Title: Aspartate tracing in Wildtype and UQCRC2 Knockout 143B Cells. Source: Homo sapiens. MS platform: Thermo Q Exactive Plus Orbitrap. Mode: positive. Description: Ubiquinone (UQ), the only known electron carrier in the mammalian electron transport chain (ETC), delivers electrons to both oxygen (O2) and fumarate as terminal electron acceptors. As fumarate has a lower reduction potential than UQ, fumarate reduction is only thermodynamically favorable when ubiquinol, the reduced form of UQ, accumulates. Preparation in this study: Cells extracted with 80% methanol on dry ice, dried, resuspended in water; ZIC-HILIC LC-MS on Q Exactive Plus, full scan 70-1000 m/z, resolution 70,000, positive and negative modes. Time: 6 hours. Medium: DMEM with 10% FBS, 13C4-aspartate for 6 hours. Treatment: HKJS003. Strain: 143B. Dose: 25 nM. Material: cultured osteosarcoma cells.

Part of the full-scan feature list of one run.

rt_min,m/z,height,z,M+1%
9.63,205.004,4.2e4,-,-
9.63,175.112,3.4e4,-,-
9.63,163.123,3.3e4,-,-
9.63,402.320,3.0e4,-,-
9.63,204.123,3.0e4,-,-
9.63,185.081,2.7e4,-,-
9.63,195.101,2.5e4,-,-
9.65,142.948,9.8e4,-,-
9.65,212.081,5.0e4,-,-
9.65,278.909,4.4e4,-,-
9.65,183.095,4.3e4,-,-
9.65,200.128,3.2e4,-,-
9.67,338.076,2.0e5,-,-
9.67,99.092,5.2e4,-,-
9.67,97.040,3.3e4,-,-
9.70,357.933,1.2e5,-,-
9.70,358.875,9.3e4,-,-
9.70,184.064,7.1e4,-,-
9.70,263.123,5.4e4,-,-
9.70,352.305,4.4e4,-,-
9.70,162.022,4.0e4,-,-
9.70,286.958,3.8e4,-,-
9.70,179.106,3.2e4,-,-
9.70,213.184,2.7e4,-,-
9.72,414.883,2.3e5,1,13
9.72,256.927,1.0e5,-,-
9.72,396.860,4.5e4,-,-
9.72,454.816,4.0e4,-,-
9.75,263.081,1.1e5,-,-
9.75,556.792,8.0e4,-,-
9.75,290.145,6.6e4,-,-
9.75,654.769,5.5e4,-,-
9.75,112.051,3.0e4,-,-
9.77,262.073,5.8e4,-,-
9.77,578.774,4.1e4,-,-
9.77,399.250,3.3e4,-,-
9.80,438.842,2.4e5,-,-
9.80,171.157,5.8e4,-,-
9.80,433.886,5.0e4,-,-
9.80,209.059,4.9e4,-,-
9.80,196.961,4.2e4,-,-
9.80,460.823,4.1e4,-,-
9.80,420.331,3.8e4,-,-
9.80,308.109,3.4e4,-,-
9.80,658.740,3.4e4,-,-
9.80,185.117,3.1e4,-,-
9.82,134.027,2.0e5,-,-
9.82,245.056,1.4e5,-,-
9.82,461.917,1.2e5,-,-
9.82,638.927,1.0e5,-,-
9.82,267.064,7.5e4,-,-
9.82,474.947,5.7e4,-,-
9.82,181.059,4.2e4,-,-
9.82,388.253,3.6e4,-,-
9.82,320.020,3.3e4,-,-
9.84,278.994,2.2e5,-,-
9.84,335.073,2.0e5,-,-
9.84,376.971,1.4e5,-,-
9.84,184.048,7.1e4,-,-
9.84,476.826,6.7e4,-,-
9.84,262.139,6.1e4,-,-
9.84,378.966,5.3e4,-,-
9.84,316.907,4.8e4,-,-
9.84,304.190,4.0e4,-,-
9.84,109.029,4.0e4,-,-
9.84,270.242,3.8e4,-,-
9.84,160.042,3.6e4,-,-
9.84,135.117,3.4e4,-,-
9.84,325.143,3.2e4,-,-
9.87,304.161,5.9e4,-,-
9.87,127.075,4.0e4,-,-
9.87,136.084,3.7e4,-,-
9.87,125.060,3.4e4,-,-
9.87,284.961,3.3e4,-,-
9.87,158.190,3.0e4,-,-
9.87,311.090,2.6e4,-,-
9.89,280.989,9.8e4,-,-
9.89,123.051,2.6e4,-,-
9.92,171.005,4.7e4,-,-
9.92,198.128,3.7e4,-,-
9.92,137.025,3.5e4,-,-
9.92,89.025,3.3e4,-,-
9.92,206.139,3.0e4,-,-
9.94,243.026,5.7e4,-,-
9.94,105.045,3.4e4,-,-
9.94,201.123,3.1e4,-,-
9.94,211.133,2.6e4,-,-
9.96,310.113,2.4e5,-,-
9.96,617.821,6.9e4,-,-
9.96,141.102,3.9e4,-,-
9.96,274.216,3.3e4,-,-
9.96,182.154,3.0e4,-,-
9.96,255.195,2.7e4,-,-
9.96,98.060,2.6e4,-,-
9.96,316.894,2.5e4,-,-
9.99,456.840,6.1e4,-,-
9.99,127.112,3.3e4,-,-
9.99,237.185,3.3e4,-,-
9.99,264.195,2.7e4,-,-
10.01,618.197,8.1e4,-,-
10.01,725.925,8.1e4,-,-
10.01,570.998,3.7e4,-,-
10.01,233.914,3.2e4,-,-
10.04,529.969,1.8e5,1,27
10.04,276.155,9.5e4,-,-
10.04,627.948,7.0e4,-,-
10.04,567.968,4.8e4,-,-
10.04,503.891,4.0e4,-,-
10.04,292.102,3.7e4,-,-
10.04,151.086,3.4e4,-,-
10.04,611.183,3.2e4,-,-
10.04,99.056,3.0e4,-,-
10.06,205.082,1.4e5,-,-
10.06,529.986,6.4e4,-,-
10.06,273.036,5.9e4,-,-
10.06,88.079,4.9e4,-,-
10.06,205.154,4.4e4,-,-
10.06,90.018,4.3e4,-,-
10.06,203.052,3.9e4,-,-
10.06,124.052,3.6e4,-,-
10.06,206.117,3.3e4,-,-
10.06,121.966,3.1e4,-,-
10.09,398.993,5.4e4,-,-
10.09,423.925,5.0e4,-,-
10.09,173.081,3.6e4,-,-
10.09,304.175,3.3e4,-,-
10.09,179.106,3.3e4,-,-
10.09,151.070,2.6e4,-,-
10.11,136.062,2.3e5,-,-
10.11,617.947,9.3e4,-,-
10.11,143.118,7.1e4,-,-
10.11,244.066,6.9e4,-,-
10.11,157.097,6.3e4,-,-
10.11,124.041,5.8e4,-,-
10.11,212.080,4.5e4,-,-
10.11,308.072,3.8e4,-,-
10.11,204.123,3.6e4,-,-
10.11,197.117,3.0e4,-,-
10.13,343.959,6.2e4,-,-
10.13,693.010,4.4e4,-,-
10.16,207.998,2.2e5,-,-
10.16,618.071,1.1e5,-,-
10.16,266.115,9.4e4,-,-
10.16,97.029,8.4e4,-,-
10.16,301.017,7.1e4,-,-
10.16,403.939,5.7e4,-,-
10.16,371.024,4.9e4,-,-
10.16,171.101,4.8e4,-,-
10.16,177.091,3.9e4,-,-
10.16,164.136,3.5e4,-,-
10.16,206.154,3.4e4,-,-
10.16,82.066,3.3e4,-,-
10.16,229.980,3.2e4,-,-
10.16,458.383,3.0e4,-,-
10.16,116.962,2.8e4,-,-
10.18,422.035,1.6e5,-,-
10.18,589.044,1.3e5,-,-
10.18,176.037,5.5e4,-,-
10.18,752.070,4.1e4,-,-
10.18,590.017,3.5e4,-,-
10.18,352.305,3.5e4,-,-
10.21,584.088,2.4e5,1,16
10.21,133.133,1.2e5,-,-
10.21,408.019,1.1e5,-,-
10.21,426.991,6.2e4,-,-
10.21,295.143,5.0e4,-,-
10.21,344.227,4.7e4,-,-
10.21,612.119,4.1e4,-,-
10.21,567.061,3.6e4,-,-
10.23,199.177,3.5e4,-,-
10.26,191.066,2.3e5,-,-
10.26,155.070,3.9e4,-,-
10.28,397.165,2.1e5,-,-
10.28,618.322,8.1e4,-,-
10.28,298.096,4.6e4,-,-
10.28,308.279,4.3e4,-,-
10.28,174.149,3.4e4,-,-
10.28,213.048,3.3e4,-,-
10.28,201.123,2.8e4,-,-
10.30,145.985,7.3e4,-,-
10.30,124.041,6.4e4,-,-
10.30,303.047,4.7e4,-,-
10.30,122.081,4.3e4,-,-
10.30,141.102,3.8e4,-,-
10.30,176.093,3.4e4,-,-
10.33,144.048,1.8e5,-,-
10.33,141.138,1.8e5,-,-
10.33,364.064,7.0e4,-,-
10.33,184.133,4.1e4,-,-
10.33,758.220,3.5e4,-,-
10.33,164.136,2.9e4,-,-
10.35,333.058,6.6e4,-,-
10.35,175.144,6.3e4,-,-
10.35,278.909,5.7e4,-,-
10.35,267.107,4.1e4,-,-
10.35,705.938,3.7e4,-,-
10.35,399.250,3.6e4,-,-
10.38,225.015,8.1e4,-,-
10.38,484.276,5.2e4,-,-
10.38,134.060,4.1e4,-,-
